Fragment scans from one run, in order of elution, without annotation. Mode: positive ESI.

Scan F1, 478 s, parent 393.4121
1. 391.2519 (int. 100)
2. 308.1479 (int. 95)
3. 131.0909 (int. 60)
4. 309.1399 (int. 59)
5. 310.1666 (int. 59)
6. 149.0249 (int. 58)
7. 327.1606 (int. 53)
8. 352.1589 (int. 53)
9. 333.2125 (int. 51)
10. 272.1500 (int. 49)

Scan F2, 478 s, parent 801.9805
1. 293.1803 (int. 100)
2. 547.4037 (int. 95)
3. 311.1885 (int. 54)
4. 411.2530 (int. 54)
5. 548.4061 (int. 42)
6. 245.1135 (int. 37)
7. 294.1851 (int. 37)
8. 329.1930 (int. 27)
9. 412.2554 (int. 21)
10. 297.1679 (int. 16)

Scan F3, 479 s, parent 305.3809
1. 135.1181 (int. 100)
2. 259.2390 (int. 65)
3. 287.2377 (int. 61)
4. 195.1376 (int. 48)
5. 136.1234 (int. 48)
6. 149.1350 (int. 48)
7. 166.8033 (int. 44)
8. 129.0735 (int. 41)
9. 159.1187 (int. 41)
10. 131.0797 (int. 40)

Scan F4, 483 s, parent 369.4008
1. 327.2274 (int. 100)
2. 299.1937 (int. 59)
3. 367.2247 (int. 53)
4. 214.9174 (int. 27)
5. 356.1783 (int. 27)
6. 324.3560 (int. 27)
7. 184.8886 (int. 26)
8. 284.8587 (int. 26)
9. 215.1041 (int. 25)
10. 70.9118 (int. 25)

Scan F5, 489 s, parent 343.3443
1. 165.0244 (int. 100)
2. 44.9719 (int. 89)
3. 135.1178 (int. 87)
4. 220.1765 (int. 87)
5. 249.0381 (int. 87)
6. 207.1417 (int. 85)
7. 93.0719 (int. 84)
8. 124.9920 (int. 82)
9. 200.0551 (int. 80)
10. 110.9736 (int. 77)

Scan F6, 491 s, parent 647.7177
1. 343.1937 (int. 100)
2. 344.1960 (int. 28)
3. 361.2040 (int. 10)
4. 362.2061 (int. 6)
5. 345.1986 (int. 5)
6. 327.2177 (int. 4)
7. 346.2057 (int. 3)
8. 349.2125 (int. 3)
9. 344.2507 (int. 3)

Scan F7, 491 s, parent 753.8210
1. 387.2481 (int. 100)
2. 388.2501 (int. 52)
3. 709.3724 (int. 33)
4. 179.0663 (int. 28)
5. 385.2301 (int. 24)
6. 313.2729 (int. 18)
7. 343.1939 (int. 18)
8. 217.1202 (int. 17)
9. 389.2576 (int. 16)
10. 369.2374 (int. 16)

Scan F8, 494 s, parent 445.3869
1. 128.9514 (int. 100)
2. 343.2247 (int. 72)
3. 420.1831 (int. 68)
4. 349.2057 (int. 66)
5. 381.3745 (int. 66)
6. 383.1564 (int. 57)
7. 443.3078 (int. 57)
8. 379.2751 (int. 56)
9. 263.8470 (int. 54)
10. 371.2575 (int. 54)

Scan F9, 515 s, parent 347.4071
1. 345.2365 (int. 100)
2. 187.1193 (int. 28)
3. 188.0923 (int. 28)
4. 303.8964 (int. 26)
5. 307.1972 (int. 26)
6. 340.1763 (int. 26)
7. 208.8838 (int. 25)
8. 308.2025 (int. 25)
9. 314.2085 (int. 25)
10. 180.9459 (int. 24)

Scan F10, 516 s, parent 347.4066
1. 345.2375 (int. 100)
2. 263.2078 (int. 80)
3. 302.2126 (int. 80)
4. 140.9386 (int. 79)
5. 128.0605 (int. 75)
6. 165.1244 (int. 75)
7. 280.6924 (int. 72)
8. 287.1635 (int. 72)
9. 283.1280 (int. 68)
10. 217.2073 (int. 65)

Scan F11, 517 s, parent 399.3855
1. 397.2249 (int. 100)
2. 346.1588 (int. 92)
3. 283.1248 (int. 90)
4. 199.1302 (int. 85)
5. 325.2307 (int. 72)
6. 362.9357 (int. 72)
7. 156.1371 (int. 70)
8. 180.1251 (int. 69)
9. 222.1147 (int. 67)
10. 314.8578 (int. 67)

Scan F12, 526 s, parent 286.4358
1. 284.2936 (int. 100)
2. 159.0889 (int. 86)
3. 141.0536 (int. 71)
4. 269.2256 (int. 69)
5. 119.0904 (int. 62)
6. 224.9247 (int. 62)
7. 171.1272 (int. 60)
8. 207.1634 (int. 60)
9. 216.9833 (int. 59)
10. 243.0223 (int. 56)

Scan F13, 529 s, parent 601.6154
1. 251.1927 (int. 100)
2. 385.8907 (int. 81)
3. 339.2285 (int. 78)
4. 585.4866 (int. 76)
5. 139.0827 (int. 75)
6. 335.2345 (int. 75)
7. 127.1497 (int. 70)
8. 235.1250 (int. 70)
9. 251.1296 (int. 70)
10. 299.2094 (int. 70)

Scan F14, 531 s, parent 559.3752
1. 301.2108 (int. 100)
2. 302.2112 (int. 33)
3. 559.3777 (int. 7)
4. 221.1539 (int. 5)
5. 361.2339 (int. 5)
6. 179.0656 (int. 5)
7. 326.2384 (int. 5)
8. 395.3765 (int. 5)
9. 405.2418 (int. 4)
10. 137.1254 (int. 4)

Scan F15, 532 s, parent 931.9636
1. 363.1965 (int. 100)
2. 295.1326 (int. 79)
3. 929.5386 (int. 75)
4. 161.0539 (int. 58)
5. 329.2071 (int. 56)
6. 325.2165 (int. 50)
7. 327.1200 (int. 49)
8. 928.5280 (int. 49)
9. 329.1674 (int. 42)
10. 477.2371 (int. 42)

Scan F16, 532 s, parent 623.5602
1. 474.2427 (int. 100)
2. 621.2320 (int. 86)
3. 531.2368 (int. 74)
4. 621.4808 (int. 64)
5. 577.2489 (int. 61)
6. 606.2815 (int. 58)
7. 475.2447 (int. 57)
8. 549.2462 (int. 51)
9. 550.2531 (int. 48)
10. 500.2242 (int. 47)

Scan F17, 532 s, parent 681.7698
1. 236.1488 (int. 100)
2. 678.5242 (int. 94)
3. 413.3502 (int. 79)
4. 679.5388 (int. 75)
5. 446.3447 (int. 74)
6. 591.4553 (int. 63)
7. 341.2673 (int. 62)
8. 273.1487 (int. 61)
9. 679.4418 (int. 61)
10. 231.1785 (int. 54)

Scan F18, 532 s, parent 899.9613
1. 379.1865 (int. 100)
2. 897.5452 (int. 69)
3. 261.1483 (int. 65)
4. 530.3188 (int. 65)
5. 896.5401 (int. 65)
6. 516.3198 (int. 60)
7. 697.4048 (int. 59)
8. 433.2536 (int. 59)
9. 228.0769 (int. 58)
10. 298.1815 (int. 57)

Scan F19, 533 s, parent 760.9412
1. 673.5349 (int. 100)
2. 500.3911 (int. 63)
3. 674.5413 (int. 48)
4. 675.5438 (int. 31)
5. 686.5720 (int. 25)
6. 236.1488 (int. 17)
7. 430.3344 (int. 15)
8. 184.0715 (int. 13)
9. 482.3805 (int. 12)
10. 345.2678 (int. 11)

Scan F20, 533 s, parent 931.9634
1. 229.1185 (int. 100)
2. 363.1924 (int. 89)
3. 929.5088 (int. 68)
4. 297.1775 (int. 64)
5. 329.1752 (int. 64)
6. 929.5560 (int. 58)
7. 463.2493 (int. 57)
8. 341.2074 (int. 56)
9. 395.2460 (int. 56)
10. 397.2230 (int. 55)

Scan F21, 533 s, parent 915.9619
1. 913.5383 (int. 100)
2. 311.1272 (int. 85)
3. 447.2537 (int. 84)
4. 243.1315 (int. 72)
5. 379.1878 (int. 71)
6. 395.2167 (int. 59)
7. 515.3099 (int. 57)
8. 229.1189 (int. 56)
9. 295.1285 (int. 53)
10. 297.1844 (int. 52)

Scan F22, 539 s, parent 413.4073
1. 371.2382 (int. 100)
2. 301.2094 (int. 90)
3. 150.1365 (int. 67)
4. 248.1597 (int. 60)
5. 181.1066 (int. 56)
6. 223.0767 (int. 55)
7. 315.1157 (int. 51)
8. 207.0959 (int. 49)
9. 125.0988 (int. 48)
10. 215.1740 (int. 47)

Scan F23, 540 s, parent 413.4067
1. 371.1711 (int. 100)
2. 363.0727 (int. 94)
3. 397.3636 (int. 84)
4. 367.7055 (int. 76)
5. 371.2250 (int. 76)
6. 376.2289 (int. 75)
7. 155.1766 (int. 74)
8. 142.1557 (int. 72)
9. 206.9387 (int. 72)
10. 285.2083 (int. 71)

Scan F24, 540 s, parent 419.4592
1. 373.2629 (int. 100)
2. 172.1216 (int. 88)
3. 312.0997 (int. 86)
4. 289.2111 (int. 84)
5. 343.1154 (int. 73)
6. 342.1724 (int. 67)
7. 332.2230 (int. 64)
8. 220.9333 (int. 59)
9. 313.2009 (int. 59)
10. 393.7188 (int. 59)

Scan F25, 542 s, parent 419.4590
1. 417.2781 (int. 100)
2. 392.2600 (int. 69)
3. 295.1913 (int. 53)
4. 357.2616 (int. 51)
5. 182.1154 (int. 48)
6. 322.7676 (int. 47)
7. 417.2292 (int. 47)
8. 199.1674 (int. 46)
9. 208.0139 (int. 46)
10. 239.0763 (int. 46)

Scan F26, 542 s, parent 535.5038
1. 507.2759 (int. 100)
2. 508.2765 (int. 90)
3. 433.2024 (int. 72)
4. 447.2218 (int. 70)
5. 435.2573 (int. 65)
6. 448.2148 (int. 63)
7. 506.2339 (int. 63)
8. 265.2475 (int. 60)
9. 464.2879 (int. 52)
10. 491.1959 (int. 50)

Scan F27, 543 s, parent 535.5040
1. 447.2206 (int. 100)
2. 507.2743 (int. 97)
3. 435.2577 (int. 76)
4. 434.2475 (int. 55)
5. 508.2705 (int. 43)
6. 436.2617 (int. 41)
7. 520.2473 (int. 34)
8. 528.2843 (int. 28)
9. 350.3817 (int. 28)
10. 175.1081 (int. 27)

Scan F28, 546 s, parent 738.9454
1. 500.3926 (int. 100)
2. 456.3710 (int. 79)
3. 501.3896 (int. 67)
4. 236.1486 (int. 60)
5. 474.3834 (int. 44)
6. 690.5710 (int. 32)
7. 457.3810 (int. 29)
8. 307.0926 (int. 27)
9. 144.1053 (int. 27)
10. 176.1335 (int. 27)

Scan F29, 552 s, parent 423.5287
1. 144.9812 (int. 100)
2. 107.0981 (int. 93)
3. 288.9228 (int. 92)
4. 331.2266 (int. 90)
5. 134.9979 (int. 85)
6. 295.0953 (int. 84)
7. 297.2527 (int. 80)
8. 220.9294 (int. 75)
9. 323.2357 (int. 75)
10. 281.1234 (int. 74)

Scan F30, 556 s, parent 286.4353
1. 252.1220 (int. 100)
2. 111.1135 (int. 95)
3. 262.1278 (int. 89)
4. 271.2588 (int. 86)
5. 284.3061 (int. 82)
6. 174.0982 (int. 81)
7. 168.1324 (int. 79)
8. 132.0797 (int. 74)
9. 155.1765 (int. 74)
10. 209.1112 (int. 74)

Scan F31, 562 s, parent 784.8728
1. 695.5199 (int. 100)
2. 184.0732 (int. 72)
3. 226.9492 (int. 69)
4. 693.5086 (int. 66)
5. 767.5038 (int. 55)
6. 195.0038 (int. 40)
7. 654.5068 (int. 40)
8. 782.5007 (int. 36)
9. 325.8579 (int. 36)
10. 696.5189 (int. 35)

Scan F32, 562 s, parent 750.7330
1. 709.3801 (int. 100)
2. 711.3754 (int. 59)
3. 710.3824 (int. 37)
4. 712.3793 (int. 30)
5. 602.2720 (int. 15)
6. 712.4169 (int. 15)
7. 443.1796 (int. 13)
8. 693.3551 (int. 13)
9. 313.2751 (int. 12)
10. 539.3149 (int. 11)

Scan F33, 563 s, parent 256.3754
1. 102.0899 (int. 100)
2. 109.0984 (int. 100)
3. 189.0867 (int. 98)
4. 168.1889 (int. 88)
5. 107.0855 (int. 78)
6. 147.1185 (int. 73)
7. 222.1234 (int. 69)
8. 227.2026 (int. 69)
9. 197.9048 (int. 64)
10. 239.2599 (int. 64)

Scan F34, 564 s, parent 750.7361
1. 709.3752 (int. 100)
2. 711.3813 (int. 79)
3. 710.3869 (int. 42)
4. 712.3817 (int. 26)
5. 746.5044 (int. 15)
6. 539.3995 (int. 13)
7. 713.3788 (int. 12)
8. 286.3210 (int. 12)
9. 693.3446 (int. 12)
10. 567.5698 (int. 12)

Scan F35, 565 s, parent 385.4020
1. 383.2731 (int. 100)
2. 382.4404 (int. 95)
3. 316.2296 (int. 67)
4. 368.2873 (int. 58)
5. 315.2263 (int. 51)
6. 383.2449 (int. 51)
7. 341.1976 (int. 49)
8. 362.9664 (int. 48)
9. 125.0455 (int. 45)
10. 339.1570 (int. 45)

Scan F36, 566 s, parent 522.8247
1. 479.2686 (int. 100)
2. 270.3102 (int. 88)
3. 184.8890 (int. 51)
4. 396.1815 (int. 49)
5. 252.8646 (int. 48)
6. 254.8842 (int. 48)
7. 175.1444 (int. 42)
8. 324.3554 (int. 42)
9. 359.7391 (int. 42)
10. 307.7865 (int. 41)

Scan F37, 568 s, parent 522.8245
1. 187.0859 (int. 100)
2. 140.1432 (int. 95)
3. 173.1562 (int. 91)
4. 311.9119 (int. 88)
5. 83.9228 (int. 85)
6. 338.1668 (int. 85)
7. 197.1325 (int. 81)
8. 484.2235 (int. 81)
9. 480.2772 (int. 79)
10. 255.2873 (int. 78)

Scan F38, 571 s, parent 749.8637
1. 709.3801 (int. 100)
2. 711.3858 (int. 48)
3. 712.3857 (int. 35)
4. 710.3879 (int. 32)
5. 111.1196 (int. 10)
6. 709.5182 (int. 9)
7. 226.9531 (int. 8)
8. 302.1988 (int. 8)
9. 713.4459 (int. 8)
10. 497.3322 (int. 8)

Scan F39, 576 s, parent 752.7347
1. 709.3786 (int. 100)
2. 711.3795 (int. 78)
3. 710.3862 (int. 62)
4. 712.3804 (int. 34)
5. 749.5388 (int. 18)
6. 713.3764 (int. 18)
7. 695.3622 (int. 14)
8. 750.5381 (int. 12)
9. 185.0806 (int. 11)
10. 498.3380 (int. 11)

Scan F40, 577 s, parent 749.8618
1. 709.3788 (int. 100)
2. 711.3795 (int. 83)
3. 710.3825 (int. 52)
4. 695.3456 (int. 21)
5. 712.3839 (int. 19)
6. 694.3488 (int. 12)
7. 693.3554 (int. 10)
8. 379.2605 (int. 10)
9. 161.0940 (int. 9)
10. 314.2332 (int. 9)

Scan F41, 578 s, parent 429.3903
1. 218.1034 (int. 100)
2. 226.9509 (int. 38)
3. 219.1028 (int. 24)
4. 158.9624 (int. 19)
5. 172.1104 (int. 13)
6. 74.0695 (int. 7)
7. 418.8794 (int. 7)
8. 427.3052 (int. 7)
9. 220.0981 (int. 7)
10. 346.1214 (int. 6)

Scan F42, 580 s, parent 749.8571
1. 709.3834 (int. 100)
2. 710.3855 (int. 83)
3. 711.3820 (int. 56)
4. 712.3835 (int. 17)
5. 747.5696 (int. 14)
6. 747.5261 (int. 13)
7. 495.2994 (int. 13)
8. 713.3820 (int. 11)
9. 682.4060 (int. 10)
10. 745.8279 (int. 10)

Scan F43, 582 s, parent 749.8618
1. 709.3790 (int. 100)
2. 711.3857 (int. 61)
3. 710.3885 (int. 48)
4. 712.3792 (int. 15)
5. 693.3398 (int. 11)
6. 695.3514 (int. 9)
7. 231.1340 (int. 8)
8. 653.3156 (int. 8)
9. 711.5188 (int. 8)
10. 165.0964 (int. 8)

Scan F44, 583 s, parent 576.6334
1. 574.9183 (int. 100)
2. 574.4083 (int. 96)
3. 573.4031 (int. 56)
4. 573.4521 (int. 48)
5. 243.1664 (int. 40)
6. 413.2986 (int. 40)
7. 334.2420 (int. 39)
8. 565.4625 (int. 39)
9. 573.9121 (int. 37)
10. 444.8611 (int. 36)

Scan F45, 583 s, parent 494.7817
1. 226.9488 (int. 100)
2. 411.2865 (int. 60)
3. 118.8708 (int. 54)
4. 270.3056 (int. 53)
5. 243.2840 (int. 49)
6. 423.2895 (int. 49)
7. 421.3594 (int. 47)
8. 435.2950 (int. 47)
9. 334.7479 (int. 46)
10. 476.3272 (int. 46)

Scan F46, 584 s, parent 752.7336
1. 709.3806 (int. 100)
2. 711.3779 (int. 62)
3. 712.3791 (int. 56)
4. 710.3809 (int. 47)
5. 749.5353 (int. 24)
6. 695.3530 (int. 18)
7. 713.3818 (int. 18)
8. 226.9509 (int. 16)
9. 750.5178 (int. 11)
10. 749.4880 (int. 11)

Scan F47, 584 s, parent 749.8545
1. 709.3771 (int. 100)
2. 711.3810 (int. 40)
3. 710.3908 (int. 34)
4. 260.1788 (int. 7)
5. 543.2749 (int. 7)
6. 158.9643 (int. 7)
7. 311.1963 (int. 7)
8. 400.2399 (int. 7)
9. 566.4329 (int. 7)
10. 732.5628 (int. 7)

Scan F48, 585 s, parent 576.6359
1. 574.4060 (int. 100)
2. 566.9202 (int. 64)
3. 199.1524 (int. 57)
4. 371.2232 (int. 57)
5. 574.9116 (int. 56)
6. 346.1508 (int. 55)
7. 266.9006 (int. 52)
8. 559.8592 (int. 52)
9. 573.8442 (int. 52)
10. 371.1542 (int. 51)

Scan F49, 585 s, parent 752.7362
1. 711.3807 (int. 100)
2. 709.3803 (int. 78)
3. 710.3860 (int. 57)
4. 712.3849 (int. 35)
5. 694.3486 (int. 18)
6. 750.5303 (int. 16)
7. 226.9474 (int. 14)
8. 749.5248 (int. 13)
9. 693.3530 (int. 12)
10. 588.8079 (int. 10)

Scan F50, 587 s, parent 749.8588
1. 709.3806 (int. 100)
2. 711.3828 (int. 54)
3. 710.3848 (int. 40)
4. 712.3811 (int. 16)
5. 184.0730 (int. 10)
6. 471.2423 (int. 10)
7. 280.9792 (int. 9)
8. 747.8420 (int. 9)
9. 727.5143 (int. 9)
10. 707.5162 (int. 9)

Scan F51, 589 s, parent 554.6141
1. 551.6252 (int. 100)
2. 552.3812 (int. 95)
3. 551.2935 (int. 93)
4. 513.3387 (int. 92)
5. 430.9160 (int. 90)
6. 437.2733 (int. 87)
7. 518.3416 (int. 87)
8. 107.0855 (int. 85)
9. 342.3485 (int. 80)
10. 552.3414 (int. 80)

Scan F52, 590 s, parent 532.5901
1. 529.8243 (int. 100)
2. 235.1809 (int. 71)
3. 226.9478 (int. 63)
4. 529.3218 (int. 62)
5. 314.2401 (int. 60)
6. 398.3831 (int. 60)
7. 320.1051 (int. 59)
8. 420.8694 (int. 58)
9. 424.3014 (int. 57)
10. 128.9516 (int. 54)

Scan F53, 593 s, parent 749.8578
1. 709.3812 (int. 100)
2. 711.3784 (int. 66)
3. 710.3826 (int. 35)
4. 712.3772 (int. 24)
5. 713.3896 (int. 12)
6. 747.8560 (int. 9)
7. 693.3532 (int. 8)
8. 177.0879 (int. 8)
9. 445.8823 (int. 8)
10. 746.8325 (int. 8)

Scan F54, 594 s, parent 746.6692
1. 709.3813 (int. 100)
2. 710.3842 (int. 34)
3. 226.9529 (int. 22)
4. 404.9427 (int. 14)
5. 743.6178 (int. 14)
6. 640.2682 (int. 14)
7. 711.3826 (int. 13)
8. 243.2064 (int. 11)
9. 744.8305 (int. 11)
10. 666.4071 (int. 10)

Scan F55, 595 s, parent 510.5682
1. 508.5779 (int. 100)
2. 451.7885 (int. 20)
3. 508.3272 (int. 18)
4. 413.2699 (int. 18)
5. 284.2874 (int. 15)
6. 129.0826 (int. 14)
7. 283.1278 (int. 14)
8. 289.1626 (int. 13)
9. 382.3120 (int. 12)
10. 507.8558 (int. 12)

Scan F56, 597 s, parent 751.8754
1. 709.3785 (int. 100)
2. 710.3854 (int. 72)
3. 712.3799 (int. 39)
4. 711.3782 (int. 36)
5. 713.3817 (int. 18)
6. 749.5079 (int. 14)
7. 541.4164 (int. 12)
8. 693.3475 (int. 11)
9. 695.3463 (int. 10)
10. 185.0696 (int. 9)

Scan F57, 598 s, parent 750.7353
1. 709.3787 (int. 100)
2. 711.3762 (int. 61)
3. 710.3828 (int. 56)
4. 712.3796 (int. 22)
5. 226.9477 (int. 14)
6. 709.4868 (int. 12)
7. 371.2579 (int. 10)
8. 747.4613 (int. 9)
9. 533.0085 (int. 8)
10. 184.0680 (int. 8)

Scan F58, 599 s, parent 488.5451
1. 486.5167 (int. 100)
2. 144.0740 (int. 69)
3. 353.2318 (int. 69)
4. 485.7932 (int. 68)
5. 227.0945 (int. 65)
6. 188.1001 (int. 64)
7. 477.8391 (int. 62)
8. 226.9600 (int. 61)
9. 301.1823 (int. 60)
10. 212.1052 (int. 55)

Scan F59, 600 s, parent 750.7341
1. 709.3790 (int. 100)
2. 710.3808 (int. 57)
3. 711.3763 (int. 46)
4. 712.3849 (int. 22)
5. 693.3610 (int. 17)
6. 695.3362 (int. 8)
7. 158.9626 (int. 8)
8. 713.3888 (int. 8)
9. 353.0598 (int. 8)
10. 396.3239 (int. 7)

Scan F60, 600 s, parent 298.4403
1. 184.8856 (int. 100)
2. 257.2516 (int. 38)
3. 244.2226 (int. 33)
4. 188.1687 (int. 32)
5. 185.8909 (int. 29)
6. 187.2200 (int. 29)
7. 220.8502 (int. 28)
8. 165.0452 (int. 27)
9. 259.9735 (int. 26)
10. 177.1570 (int. 24)

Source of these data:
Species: Cyanobacteria
Mass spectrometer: maXis
Preparation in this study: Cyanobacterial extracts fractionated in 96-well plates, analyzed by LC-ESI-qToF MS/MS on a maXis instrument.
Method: LC-ESI-qToF MS/MS, maXis
Study: Cyanobacteria
